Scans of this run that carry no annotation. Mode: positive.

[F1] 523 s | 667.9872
117.0928	999
157.1237	461
175.1340	611
186.1263	356
187.0983	267
233.1779	398
313.2020	432
389.2534	476
447.2980	514
448.3053	293
505.3408	557
563.3859	379
621.4230	519
665.4354	703

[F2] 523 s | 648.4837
87.0458	144
99.0827	74
108.0875	133
115.0783	79
117.0931	284
118.0967	34
137.1087	66
157.1245	87
166.1306	37
175.1353	178
233.1776	113
337.1088	999
338.1122	155
645.5047	36

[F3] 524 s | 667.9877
117.0924	856
157.1049	224
175.1356	550
233.1752	208
313.2074	222
371.2424	199
387.2402	219
389.2552	575
447.2986	661
505.3434	519
563.3837	329
621.4244	325
665.4337	999
666.4352	672

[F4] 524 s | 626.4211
394.9751	23
478.9968	30
541.0175	86
542.0179	25
559.0317	42
603.4162	90
603.9229	69
622.0348	32
623.0406	970
624.0449	225
626.4203	999

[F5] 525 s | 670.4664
117.0933	9
175.1350	6
389.2570	6
447.2998	6
621.4308	5
670.4662	999

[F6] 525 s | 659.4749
99.0818	215
117.0931	999
157.1046	225
157.1242	261
175.1351	652
233.1784	316
313.2028	429
331.2142	334
389.2561	933
447.2997	815
505.3423	631
506.3451	216
563.3837	512
621.4291	497

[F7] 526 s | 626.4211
115.0768	25
393.9758	24
478.9989	25
541.0144	85
542.0198	26
559.0253	45
574.3963	21
603.4190	99
603.9177	48
622.0472	22
623.0416	910
623.4113	19
624.0437	246
626.4208	999

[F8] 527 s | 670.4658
117.0925	9
389.2571	6
407.2088	5
447.2987	6
667.4290	5
670.4656	999

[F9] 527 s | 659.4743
115.0763	290
117.0927	999
157.1054	207
175.1347	717
233.1783	284
313.2014	415
331.2143	321
371.2474	203
389.2559	950
447.3006	752
448.3051	219
505.3424	666
563.3842	616
621.4300	501

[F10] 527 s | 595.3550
195.1055	25
337.1098	86
365.1431	31
391.2197	25
465.2197	32
481.2094	27
494.4267	30
537.2739	76
538.2791	61
539.2870	95
540.2913	54
593.3376	459
593.6978	40
595.3539	999

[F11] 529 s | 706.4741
117.0908	28
229.1088	28
337.1103	42
365.1405	393
366.1432	135
540.4692	23
541.4720	42
542.4617	38
661.4553	35
661.9531	21
670.4666	54
670.9692	31
703.5248	72
706.4752	999

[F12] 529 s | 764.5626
154.0863	162
155.0708	74
172.0989	168
190.1097	135
337.1086	124
566.4852	243
567.4869	75
584.4955	999
585.5021	325
602.5090	177
603.5136	68
761.5057	101
762.4954	93
762.5322	93

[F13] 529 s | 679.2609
175.1349	30
337.1081	471
338.1119	120
365.1406	999
366.1446	191
367.1496	51
623.3460	25
676.4502	27
676.9567	23
677.4488	99

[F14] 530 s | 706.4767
117.0913	33
365.1394	345
366.1364	62
541.4757	43
652.0815	27
661.4576	74
661.9624	45
662.4615	33
670.4751	24
703.3875	39
703.4401	49
703.5368	57
704.5391	30
706.4741	999

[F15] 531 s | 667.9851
89.0613	583
115.0771	999
175.1369	682
313.2044	908
331.2188	700
387.2431	966
389.2596	649
445.2767	740
459.3278	627
505.3389	569
563.3876	821
619.4046	722
621.4224	540
665.4633	985

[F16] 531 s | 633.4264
95.0884	23
101.0621	19
133.0861	28
175.1415	15
181.0851	16
293.1754	15
337.1071	37
365.1377	33
375.2034	14
603.4236	28
630.4221	29
631.3746	18
631.4214	47
633.4271	999

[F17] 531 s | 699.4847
117.0896	24
175.1352	15
337.1080	55
338.1124	13
349.1853	12
459.3272	26
460.3342	13
540.4656	31
670.4611	12
696.1066	29
696.4481	48
696.7731	20
697.4668	27
699.4835	999

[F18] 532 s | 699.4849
117.0932	9
175.1345	9
261.1127	8
337.1110	18
459.3342	8
503.3198	7
540.4639	17
563.3770	6
696.0974	8
696.4373	38
696.7708	13
697.1037	11
697.4629	12
699.4849	999

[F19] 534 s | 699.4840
117.0919	6
175.1326	5
311.2978	6
337.1061	7
389.2549	6
447.2954	6
696.4507	7
699.4846	999

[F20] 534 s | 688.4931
117.0922	999
157.1049	268
175.1350	805
186.1253	275
233.1774	324
313.2021	310
331.2114	282
389.2552	675
447.2973	693
479.2644	269
505.3399	517
563.3828	368
621.4256	288
679.4688	341

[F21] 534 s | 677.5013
87.0451	143
99.0819	111
108.0871	225
115.0769	139
117.0919	346
137.1084	71
157.1238	120
175.1346	320
233.1768	88
337.1075	433
338.1136	75
365.1392	999
366.1463	201
675.4535	50

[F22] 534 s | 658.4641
115.0764	51
117.0907	23
175.1333	25
387.2387	37
389.2604	25
563.3710	21
621.4284	27
632.4384	78
632.9357	65
633.4342	34
655.4392	999
655.9406	773
656.4406	365
656.9429	113

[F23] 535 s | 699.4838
117.0918	9
175.1344	6
389.2544	7
447.2937	5
505.3408	8
699.4830	999

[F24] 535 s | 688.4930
117.0924	859
157.1033	308
175.1341	839
186.1249	303
233.1771	360
313.2012	445
331.2128	337
389.2548	930
447.2977	999
505.3407	732
563.3813	576
621.4247	498
679.4681	545
686.4551	288

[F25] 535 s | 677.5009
87.0450	299
99.0824	144
108.0869	294
115.0761	239
117.0921	448
137.1078	141
157.1239	233
175.1339	384
233.1781	165
337.1076	500
338.1122	78
365.1400	999
366.1425	210
367.2715	62

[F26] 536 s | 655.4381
115.0763	21
311.2994	28
337.1078	61
338.1123	67
339.1173	20
603.4162	15
632.4376	63
632.9377	55
633.4410	19
652.0771	22
652.4153	46
652.7447	26
653.4457	10
655.4383	999

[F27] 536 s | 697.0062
117.0920	999
157.1030	335
175.1333	636
186.1250	392
313.2008	320
331.2094	281
389.2504	639
390.2571	212
447.2957	577
505.3394	525
563.3840	403
621.4194	386
679.4730	333
695.4583	200

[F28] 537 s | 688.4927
117.0921	999
157.1047	252
175.1347	705
186.1255	223
233.1767	311
313.2010	358
331.2123	391
389.2538	914
447.2977	788
505.3380	704
563.3817	529
621.4236	452
622.4301	205
679.4689	390

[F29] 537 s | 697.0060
117.0926	999
157.1043	426
175.1340	871
233.1760	366
313.2004	410
331.2126	417
389.2544	915
447.2970	785
505.3332	359
563.3782	591
621.4232	533
679.4673	376
693.4680	336
695.4698	353

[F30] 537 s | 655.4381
115.0783	18
337.1080	143
338.1101	117
339.1125	27
483.3669	14
632.4364	70
632.9327	39
633.4402	31
652.0826	25
652.4084	28
652.4509	54
653.0895	19
653.4539	22
655.4384	999

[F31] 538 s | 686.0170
115.0770	357
117.0923	999
157.1048	253
175.1340	801
233.1759	344
255.1580	228
313.2001	365
331.2128	373
389.2538	985
447.2978	819
505.3394	749
563.3835	571
621.4230	580
679.4662	465

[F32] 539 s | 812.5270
89.0608	17
133.0865	29
144.0769	9
155.1007	12
177.1132	13
221.1424	11
337.1087	12
497.3509	9
577.3776	10
699.4738	9
700.4865	11
724.9726	10
809.5660	19
812.5270	999

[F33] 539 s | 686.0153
115.0763	639
117.0921	999
157.1036	283
175.1337	703
186.1254	278
233.1758	389
313.2001	311
331.2122	461
389.2544	886
447.2978	877
505.3394	656
563.3822	576
621.4211	605
679.4679	493

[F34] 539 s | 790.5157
89.0610	9
133.0874	35
144.0762	9
166.0898	25
177.1107	15
181.0853	10
184.0736	8
221.1399	17
337.1091	13
787.4515	12
787.5091	13
787.5560	17
788.5437	11
790.5131	999

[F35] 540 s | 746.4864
89.0593	12
133.0865	30
142.0870	15
154.0872	35
177.1129	24
337.1053	15
568.4971	19
569.5025	13
698.4783	18
698.9873	34
699.4772	13
743.0190	13
743.5156	27
746.4853	999

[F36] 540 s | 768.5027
123.0416	9
133.0870	33
177.1134	22
337.1111	15
365.1335	9
417.3752	12
699.4962	13
699.9871	10
700.4872	15
765.4749	13
765.5335	17
766.0341	9
766.4866	11
768.4990	999

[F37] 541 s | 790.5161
89.0621	13
133.0861	28
166.0916	17
175.0968	9
177.1129	10
210.1208	11
292.2339	9
337.1067	16
365.1399	15
702.9494	11
787.5294	11
788.0394	13
788.5347	9
790.5123	999

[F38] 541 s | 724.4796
89.0615	21
117.0913	18
131.0709	19
133.0854	15
157.1275	15
175.1328	26
177.1147	26
233.1753	15
699.4836	23
699.9791	15
721.3810	18
721.5001	31
722.4996	20
724.4720	999

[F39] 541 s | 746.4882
89.0622	8
124.0825	10
133.0876	36
144.0786	16
291.2335	17
337.1039	15
417.3760	9
568.4904	20
698.4754	26
698.9819	11
699.4989	13
743.5173	9
744.0116	15
746.4867	999

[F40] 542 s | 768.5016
121.0653	8
133.0883	30
147.0818	8
177.1114	16
275.2425	8
291.2285	8
337.1094	12
338.1060	8
365.1407	8
765.0278	13
765.5168	30
766.0159	10
766.5338	16
768.4985	999

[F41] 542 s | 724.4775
117.0917	29
133.0858	30
144.0771	15
175.1352	24
187.0974	22
285.1313	13
337.1086	25
371.2493	14
577.3576	14
593.3376	13
679.4639	15
721.4937	22
721.9999	16
724.4724	999

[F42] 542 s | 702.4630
698.9777	254
699.4824	999
699.9840	711
700.4864	317
702.4572	293

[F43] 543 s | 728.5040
117.0902	12
175.1345	11
337.1074	10
389.2584	9
699.4915	8
699.9960	8
702.9645	11
724.4709	13
724.9764	283
725.4761	198
725.9794	88
726.4766	30
726.9799	18
728.5043	999

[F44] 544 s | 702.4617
365.1409	23
698.9777	264
699.4827	999
699.9843	649
700.4861	300
702.4600	649

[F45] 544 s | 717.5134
117.0923	999
157.1235	231
175.1347	972
233.1760	529
313.1993	410
331.2113	399
389.2539	746
447.2965	735
505.3382	699
554.4825	333
563.3854	598
599.4349	445
621.4229	446
679.4709	439

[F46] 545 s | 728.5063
117.0924	7
175.1344	9
233.1784	5
389.2509	5
447.2961	6
505.3422	9
563.3826	5
724.4810	8
724.9751	109
725.4783	81
725.9799	31
726.4851	9
728.5060	999

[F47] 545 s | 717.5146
117.0923	999
175.1341	706
186.1257	234
233.1769	325
313.2006	226
331.2115	313
389.2551	637
447.2985	546
505.3399	482
563.3847	318
564.3886	212
599.4356	283
621.4276	356
679.4697	351

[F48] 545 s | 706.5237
87.0454	152
108.0875	243
115.0764	102
117.0922	417
157.1239	127
175.1341	308
233.1765	97
365.1396	452
366.1447	103
702.9628	999
703.4655	780
703.5422	114
703.9660	280
704.4684	99

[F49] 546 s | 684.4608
87.0455	12
115.0777	30
445.2812	15
447.2998	11
563.3781	13
632.4377	13
661.4565	69
661.9597	27
662.4589	23
680.9494	223
681.4494	172
681.9550	49
682.4510	12
684.4606	999

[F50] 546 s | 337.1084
81.0716	78
83.0868	117
93.0720	89
95.0868	90
97.1020	237
107.0874	110
109.1002	67
121.1038	113
135.1158	78
139.1133	149
149.1335	67
256.2670	69
303.3091	94
337.1073	999

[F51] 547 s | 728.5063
117.0928	7
157.1049	5
175.1339	8
186.1259	5
389.2544	7
447.2965	7
563.3842	6
724.9768	51
725.4788	29
725.9811	12
728.5068	999

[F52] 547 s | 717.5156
117.0922	999
157.1046	316
175.1346	836
186.1262	247
233.1766	416
313.2021	362
331.2125	421
389.2551	994
447.3001	947
448.3047	262
505.3414	856
563.3827	575
621.4279	549
679.4697	468

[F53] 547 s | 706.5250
87.0454	301
99.0818	211
108.0871	656
115.0773	299
117.0929	850
137.1080	166
157.1248	314
175.1341	641
233.1764	289
365.1404	539
702.9626	999
703.4656	766
703.5466	181
703.9649	350

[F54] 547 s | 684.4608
115.0768	18
227.1331	11
389.2532	10
658.4413	15
661.4585	59
661.9629	45
662.4582	21
680.4481	12
680.9495	236
681.4517	182
681.5351	10
681.9524	56
682.4578	32
684.4618	999

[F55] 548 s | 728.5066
117.0924	5
175.1360	6
389.2563	8
447.2961	8
505.3418	5
724.9764	24
725.4792	16
725.9796	7
728.5065	999

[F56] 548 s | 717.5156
117.0924	998
157.1063	261
157.1228	275
175.1345	713
233.1768	457
313.2022	371
331.2126	328
371.2443	242
389.2557	894
447.2988	999
505.3427	800
563.3835	753
621.4255	623
679.4681	549

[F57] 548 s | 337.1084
83.0867	152
86.0613	76
95.0868	170
97.0682	100
97.1028	183
100.0791	90
107.0866	99
111.0836	105
114.0938	99
122.1061	85
135.1184	111
149.1320	157
256.2657	96
337.1083	999

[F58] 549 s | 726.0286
117.0911	152
157.1053	97
175.1348	156
186.1248	99
331.2124	118
389.2563	160
447.2993	164
505.3412	124
563.3809	135
621.4268	105
679.4659	90
723.4032	108
724.4067	91
724.4756	999

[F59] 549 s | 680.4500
101.0614	14
133.0889	33
291.2381	13
337.1094	177
338.1106	42
365.1400	504
366.1442	109
367.1448	17
661.4632	37
661.9594	36
677.4670	29
677.9482	21
678.4513	17
680.4488	999

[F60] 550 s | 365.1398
105.0340	45
149.0253	37
163.0786	55
184.8906	43
243.1042	84
365.1387	999

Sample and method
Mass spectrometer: maXis
Sample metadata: material: swab; dose: low
Project: International Space Station Swab Testing - Maxis
